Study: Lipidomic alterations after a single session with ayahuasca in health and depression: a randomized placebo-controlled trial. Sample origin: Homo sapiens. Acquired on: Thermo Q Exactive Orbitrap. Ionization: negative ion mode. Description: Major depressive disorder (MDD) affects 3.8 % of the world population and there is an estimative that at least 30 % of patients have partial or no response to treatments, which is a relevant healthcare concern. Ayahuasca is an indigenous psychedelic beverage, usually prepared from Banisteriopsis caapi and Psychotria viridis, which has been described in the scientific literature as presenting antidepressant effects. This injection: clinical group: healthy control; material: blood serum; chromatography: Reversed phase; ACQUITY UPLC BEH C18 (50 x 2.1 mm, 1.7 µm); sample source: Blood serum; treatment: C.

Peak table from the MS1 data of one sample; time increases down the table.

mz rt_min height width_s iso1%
399.2030 11.13 2.2e5 5 -
1066.5479 11.13 2.2e5 9 -
415.1975 11.13 2.1e5 7 -
877.5310 11.15 3.0e5 15 -
615.2698 11.15 2.6e5 5 -
988.5706 11.15 2.6e5 6 -
1003.5543 11.16 4.2e5 16 83
834.5449 11.16 3.0e5 10 -
503.2869 11.16 2.7e5 3 -
909.5644 11.17 3.4e5 17 -
101.0608 11.17 2.5e5 38 -
417.2501 11.17 2.3e5 5 -
206.9947 11.17 2.2e5 6 -
543.2296 11.17 2.1e5 6 -
153.0922 11.17 2.0e5 7 -
1003.6071 11.18 3.8e5 15 -
951.5648 11.18 2.5e5 11 -
319.1765 11.18 2.4e5 4 -
447.2715 11.19 3.4e5 29 -
982.5617 11.19 2.8e5 9 -
301.0780 11.19 2.2e5 11 -
875.5718 11.21 3.9e5 9 -
962.5546 11.21 3.6e5 14 -
1006.5834 11.21 3.6e5 12 -
882.6249 11.21 3.1e5 14 -
1076.5952 11.21 2.8e5 11 -
919.5690 11.21 2.7e5 9 -
198.9757 11.21 2.3e5 47 -
1058.5815 11.21 2.0e5 5 -
479.4837 11.22 3.6e5 12 -
1042.5294 11.22 3.5e5 17 -
926.5797 11.22 3.1e5 15 -
1005.5549 11.22 2.6e5 12 -
487.2912 11.22 1.8e5 4 -
871.5930 11.23 4.2e5 8 -
1004.6096 11.23 3.0e5 14 -
881.6222 11.23 2.8e5 18 -
213.1135 11.23 2.3e5 11 -
150.0019 11.24 2.6e5 7 -
144.1110 11.24 1.7e5 4 -
925.5780 11.25 3.8e5 18 -
257.0521 11.25 2.3e5 36 -
429.2500 11.25 2.3e5 9 -
341.2696 11.25 2.3e5 6 -
964.5538 11.25 2.0e5 8 -
453.3956 11.25 2.0e5 4 -
427.2349 11.25 2.0e5 6 -
473.2393 11.25 1.8e5 7 -
801.8075 11.27 4.0e5 9 -
747.5827 11.27 3.8e5 11 -
931.6073 11.27 3.5e5 17 -
333.1921 11.27 3.0e5 100 -
270.2524 11.27 2.6e5 12 -
377.9669 11.27 2.1e5 7 -
216.9891 11.27 2.0e5 17 -
437.0262 11.27 1.6e5 8 -
801.5526 11.28 3.3e5 13 -
297.0083 11.28 2.6e5 21 -
1077.5917 11.28 1.9e5 6 -
215.0100 11.28 1.7e5 6 -
358.9621 11.29 3.1e5 49 -
1075.5921 11.29 2.8e5 14 -
873.5880 11.29 2.8e5 10 -
125.0972 11.29 2.4e5 6 -
1051.6016 11.29 1.6e5 5 -
963.5521 11.30 3.9e5 14 -
241.1809 11.30 2.5e5 6 -
408.1904 11.30 2.1e5 9 -
1007.6327 11.30 1.6e5 5 -
849.6325 11.31 4.0e5 17 -
905.5858 11.31 3.4e5 17 -
722.5139 11.31 3.4e5 11 -
764.6002 11.31 2.2e5 7 -
465.9869 11.31 2.1e5 21 -
977.9229 11.31 2.1e5 19 -
216.9179 11.31 1.9e5 15 -
469.0296 11.32 3.3e5 64 -
802.8107 11.32 2.8e5 9 -
1111.5696 11.32 2.7e5 10 103
287.0449 11.32 2.5e5 31 -
102.8508 11.32 2.1e5 6 -
832.5864 11.32 2.0e5 10 -
669.2962 11.34 2.1e5 14 -
531.3180 11.34 2.0e5 3 -
775.6870 11.35 4.0e5 14 -
158.1267 11.35 3.5e5 169 -
843.8542 11.35 3.5e5 8 -
224.0235 11.35 2.2e5 12 -
419.2654 11.35 1.9e5 4 -
153.0921 11.35 1.9e5 6 -
428.5812 11.35 1.6e5 4 -
409.3326 11.35 1.5e5 7 -
850.6333 11.36 3.4e5 17 -
900.5962 11.36 2.1e5 10 -
387.2390 11.36 1.9e5 5 -
385.2238 11.36 1.7e5 6 -
489.2706 11.37 3.2e5 7 -
634.6592 11.37 2.8e5 9 -
300.0809 11.37 2.8e5 15 -
800.5563 11.37 2.4e5 11 -
241.0717 11.37 2.3e5 8 -
540.3484 11.37 2.3e5 8 -
238.9896 11.37 2.1e5 4 -
459.2242 11.37 1.6e5 6 -
844.8579 11.39 3.0e5 7 -
369.1921 11.39 2.1e5 4 -
206.1551 11.39 2.1e5 6 -
699.6153 11.40 3.8e5 25 -
487.2552 11.40 2.4e5 5 -
483.1736 11.40 1.9e5 7 -
127.0765 11.40 1.9e5 4 -
416.9764 11.40 1.8e5 6 -
217.0881 11.40 1.7e5 14 -
419.2403 11.40 1.6e5 4 -
806.6190 11.41 4.1e5 24 80
549.5618 11.41 3.0e5 19 -
592.2817 11.41 1.7e5 12 -
371.2804 11.41 1.7e5 7 -
509.3547 11.42 2.9e5 16 -
591.3186 11.42 2.8e5 25 -
273.0984 11.42 2.6e5 27 -
383.1433 11.42 2.6e5 7 -
403.2701 11.42 2.1e5 7 -
485.3085 11.42 2.0e5 12 -
432.9506 11.42 2.0e5 5 -
362.9820 11.43 3.7e5 89 -
521.5302 11.43 3.1e5 9 -
387.1663 11.43 2.5e5 20 -
337.2055 11.43 2.4e5 6 -
391.2343 11.43 1.9e5 5 -
202.9970 11.45 2.6e5 34 -
343.1400 11.45 2.0e5 7 -
389.2905 11.45 1.9e5 13 -
447.2242 11.46 2.4e5 16 -
377.1823 11.46 1.7e5 6 -
311.1268 11.46 1.6e5 6 -
141.0123 11.47 2.7e5 19 -
885.9014 11.47 2.7e5 7 -
700.6180 11.47 2.4e5 12 -
141.0616 11.47 1.6e5 15 -
280.9790 11.48 3.1e5 73 -
296.0658 11.48 2.2e5 5 -
329.1972 11.48 1.9e5 7 -
126.0925 11.48 1.8e5 8 -
112.0768 11.49 2.2e5 12 -
195.1027 11.49 1.7e5 6 -
703.7339 11.51 3.4e5 7 -
403.2704 11.51 2.6e5 9 -
170.9113 11.51 2.3e5 15 -
418.2154 11.51 1.8e5 6 -
264.1606 11.51 1.8e5 3 -
651.2470 11.51 1.6e5 6 -
718.7526 11.53 2.2e5 9 -
139.0766 11.53 2.2e5 17 -
410.1630 11.53 2.2e5 14 -
668.6034 11.53 1.7e5 9 -
574.9652 11.53 1.6e5 4 -
593.2776 11.54 2.6e5 27 -
125.0972 11.54 2.2e5 13 -
178.9784 11.54 2.1e5 5 -
149.0608 11.54 2.1e5 5 -
519.1494 11.54 2.0e5 16 -
208.0156 11.54 2.0e5 12 -
227.0536 11.54 2.0e5 5 -
231.1238 11.54 2.0e5 12 -
355.2129 11.54 1.7e5 6 -
438.9675 11.55 3.9e5 61 -
475.2912 11.55 2.0e5 4 -
317.1244 11.55 1.8e5 14 -
215.0100 11.55 1.4e5 5 -
413.2208 11.57 4.1e5 80 -
717.7489 11.57 3.2e5 8 -
385.2234 11.57 2.5e5 71 -
419.2655 11.57 2.1e5 11 -
110.9758 11.57 2.0e5 9 -
325.1653 11.57 1.9e5 6 -
349.1426 11.58 2.0e5 4 -
487.2909 11.59 2.5e5 85 -
451.2110 11.59 2.5e5 9 -
343.1403 11.59 2.4e5 10 -
183.0331 11.59 2.0e5 4 -
563.5772 11.59 1.9e5 4 -
295.0957 11.59 1.8e5 9 -
424.3875 11.59 1.7e5 7 -
477.3252 11.60 1.7e5 12 -
234.1581 11.60 1.7e5 7 -
745.7808 11.61 3.3e5 6 65
847.6529 11.61 3.0e5 21 -
194.9887 11.61 2.7e5 30 -
471.2606 11.61 2.5e5 11 -
116.9286 11.61 2.3e5 16 -
341.3063 11.61 1.8e5 11 -
211.1340 11.63 4.0e5 94 -
643.5547 11.63 3.0e5 69 -
759.7969 11.63 3.0e5 5 -
489.1913 11.63 2.2e5 15 -
1163.8935 11.63 2.0e5 7 -
169.0508 11.63 1.9e5 14 -
299.1134 11.63 1.8e5 6 -
423.4211 11.63 1.8e5 9 -
441.0184 11.63 1.8e5 7 -
381.1322 11.63 1.6e5 6 -
135.0452 11.64 2.6e5 94 -
377.2181 11.64 2.2e5 4 -
523.2561 11.64 2.2e5 14 -
577.5926 11.64 2.1e5 11 -
337.1423 11.64 2.1e5 13 -
501.2707 11.64 1.9e5 8 -
407.2829 11.64 1.8e5 8 -
536.2712 11.64 1.8e5 6 -
371.2077 11.65 3.7e5 78 -
373.2233 11.65 3.2e5 81 -
669.2958 11.65 2.3e5 4 -
432.9509 11.65 2.1e5 12 -
381.1685 11.65 2.0e5 8 -
397.1625 11.65 1.9e5 6 -
533.2964 11.65 1.7e5 4 -
489.2707 11.66 3.1e5 82 -
257.1762 11.66 2.2e5 16 -
443.2287 11.66 2.2e5 49 -
687.5719 11.66 2.0e5 12 -
391.1977 11.69 3.1e5 74 -
108.9965 11.69 2.2e5 13 -
116.9286 11.69 2.1e5 13 -
371.1713 11.70 4.0e5 88 -
329.2335 11.70 3.7e5 58 -
389.2905 11.70 2.6e5 64 -
204.0000 11.70 2.1e5 14 -
431.2654 11.70 1.9e5 6 -
425.1949 11.70 1.9e5 7 -
508.2402 11.70 1.8e5 7 -
281.1750 11.70 1.8e5 4 -
285.1710 11.71 3.2e5 95 -
172.1425 11.71 3.0e5 78 -
399.2389 11.71 3.0e5 79 -
173.0042 11.71 2.8e5 61 -
459.2242 11.71 2.5e5 20 -
394.2703 11.71 2.3e5 12 -
244.9975 11.71 2.3e5 7 -
408.1899 11.72 3.1e5 87 -
125.0972 11.72 2.6e5 93 -
1164.8974 11.72 2.3e5 6 -
478.2293 11.72 2.3e5 10 -
801.8437 11.72 2.2e5 4 -
329.1972 11.72 2.0e5 18 -
311.1501 11.72 2.0e5 4 -
369.2646 11.72 2.0e5 8 -
366.2708 11.73 3.9e5 89 -
453.3952 11.73 3.3e5 78 -
375.2389 11.73 3.2e5 81 -
391.2340 11.73 3.0e5 14 -
214.1532 11.73 2.8e5 25 -
409.4052 11.73 2.5e5 17 -
387.2391 11.73 2.5e5 12 -
495.4421 11.73 2.4e5 10 -
213.0770 11.73 2.1e5 27 -
293.0801 11.73 2.0e5 13 -
317.1245 11.73 1.9e5 9 -
495.2250 11.73 1.9e5 4 -
465.9866 11.73 1.8e5 6 -
289.1660 11.75 3.5e5 131 -
419.2653 11.75 2.8e5 65 -
297.1349 11.75 2.5e5 14 -
231.1239 11.75 2.0e5 16 -
297.1705 11.75 1.9e5 4 -
381.1326 11.75 1.8e5 5 -
483.1737 11.75 1.6e5 4 -
359.2077 11.76 4.0e5 55 -
257.2397 11.76 2.7e5 62 -
385.2598 11.76 2.7e5 58 -
457.2810 11.76 2.6e5 70 -
127.0401 11.76 2.4e5 55 -
337.1425 11.76 2.1e5 10 -
517.2655 11.76 1.9e5 7 -
313.1297 11.77 3.4e5 58 -
661.5484 11.77 2.9e5 87 -
139.0765 11.77 2.6e5 25 -
337.2054 11.77 2.2e5 9 -
126.9051 11.77 2.0e5 12 -
169.0508 11.77 2.0e5 6 -
341.2065 11.77 1.9e5 7 -
421.2444 11.77 1.8e5 7 -
327.1452 11.78 3.7e5 61 -
319.1764 11.78 3.4e5 88 -
353.3064 11.78 2.3e5 11 -
110.9758 11.79 3.1e5 85 -
253.1079 11.79 2.0e5 6 -
377.1821 11.79 2.0e5 10 -
323.1267 11.79 1.7e5 6 -
217.0139 11.81 3.6e5 67 -
309.2052 11.81 3.2e5 86 -
461.2759 11.81 3.1e5 80 -
383.3169 11.81 2.7e5 61 -
125.9948 11.81 2.7e5 104 -
287.0448 11.81 2.0e5 9 -
371.2805 11.81 2.0e5 18 -
461.2397 11.82 3.8e5 86 -
405.2132 11.82 3.8e5 50 -
270.2523 11.82 3.7e5 53 -
213.1135 11.82 3.7e5 99 -
517.3018 11.82 2.7e5 85 -
470.2793 11.82 2.6e5 9 -
197.0819 11.82 2.5e5 17 -
501.3071 11.82 2.2e5 27 -
194.9887 11.82 2.1e5 6 -
345.2284 11.83 4.2e5 60 -
183.1027 11.83 3.7e5 92 -
399.2028 11.83 3.1e5 100 -
283.1185 11.83 2.2e5 26 -
233.1031 11.83 2.0e5 3 -
287.1140 11.84 3.9e5 64 -
303.1815 11.84 3.6e5 69 -
257.1761 11.84 3.1e5 59 -
245.1760 11.84 1.8e5 10 -
170.9113 11.84 1.7e5 12 -
327.2179 11.85 3.0e5 71 -
621.0016 11.85 2.5e5 47 -
423.4210 11.85 2.3e5 9 -
392.1564 11.85 1.9e5 12 -
475.2909 11.87 2.2e5 16 -
351.2521 11.87 2.0e5 46 -
167.0713 11.87 1.9e5 16 -
353.1995 11.87 1.9e5 8 -
415.2705 11.87 1.9e5 7 -
379.1978 11.88 3.0e5 69 -
475.2552 11.89 4.0e5 56 -
433.2444 11.89 3.2e5 92 -
150.0019 11.89 2.3e5 32 -
297.1706 11.89 2.3e5 15 -
144.1111 11.89 2.3e5 27 -
494.2244 11.89 2.0e5 7 -
227.1291 11.90 4.2e5 100 -
257.2125 11.90 4.0e5 58 -
345.1920 11.90 3.4e5 82 -
431.1922 11.90 2.9e5 35 -
447.2238 11.90 2.7e5 32 -
214.1895 11.90 2.2e5 14 -
323.2209 11.91 3.3e5 84 -
343.2125 11.91 3.2e5 101 -
489.1914 11.91 2.1e5 6 -
427.3067 11.91 1.7e5 7 -
301.1295 11.93 3.7e5 98 -
355.1763 11.93 2.9e5 43 -
352.2131 11.93 2.8e5 31 -
137.0608 11.93 2.6e5 30 -
387.2392 11.93 2.3e5 4 -
331.2128 11.93 2.2e5 13 -
670.5740 11.93 2.0e5 24 -
141.0921 11.93 2.0e5 4 -
117.0558 11.93 1.9e5 9 -
432.9508 11.93 1.7e5 15 -
335.1270 11.93 1.7e5 9 -
457.2450 11.94 3.2e5 93 -
321.1556 11.94 2.8e5 88 -
126.0925 11.94 2.0e5 10 -
325.1656 11.94 1.9e5 9 -
122.0329 11.94 1.5e5 10 -
477.2705 11.95 2.7e5 52 -
341.1605 11.95 2.6e5 26 -
283.2282 11.95 2.4e5 84 -
202.0298 11.95 2.3e5 4 -
213.0156 11.96 3.2e5 115 -
509.3534 11.96 3.0e5 44 -
418.2156 11.96 2.7e5 16 -
485.3089 11.96 1.9e5 7 -
305.1608 11.97 4.2e5 89 -
271.1917 11.97 3.2e5 84 -
381.3739 11.97 3.1e5 57 -
214.1087 11.97 2.5e5 14 -
669.2961 11.97 1.7e5 5 -
285.1346 11.99 3.8e5 100 -
229.1808 11.99 3.4e5 86 -
153.0921 11.99 3.3e5 74 -
377.2184 11.99 3.3e5 52 -
325.2010 11.99 3.2e5 95 -
127.0765 11.99 3.2e5 100 -
422.3022 11.99 2.8e5 79 -
436.1828 11.99 2.5e5 17 -
369.1918 11.99 2.4e5 22 -
427.2337 11.99 2.3e5 20 -
475.2909 11.99 2.3e5 23 -
149.0608 11.99 2.2e5 15 -
475.1749 11.99 2.0e5 7 -
313.2022 11.99 1.7e5 17 -
343.1763 12.00 4.2e5 100 -
459.3274 12.00 3.1e5 80 -
243.1965 12.00 3.0e5 40 -
313.1750 12.00 2.8e5 38 -
255.1604 12.00 2.7e5 73 -
211.0978 12.00 2.6e5 47 -
387.2753 12.00 2.4e5 9 -
321.1113 12.00 2.3e5 6 -
343.2489 12.00 2.0e5 12 -
514.3050 12.00 1.8e5 6 -
293.0802 12.00 1.7e5 8 -
353.2698 12.00 1.6e5 3 -
531.2827 12.01 3.2e5 76 -
315.2541 12.01 2.5e5 69 -
431.2651 12.01 2.2e5 7 -
306.0266 12.01 2.1e5 5 -
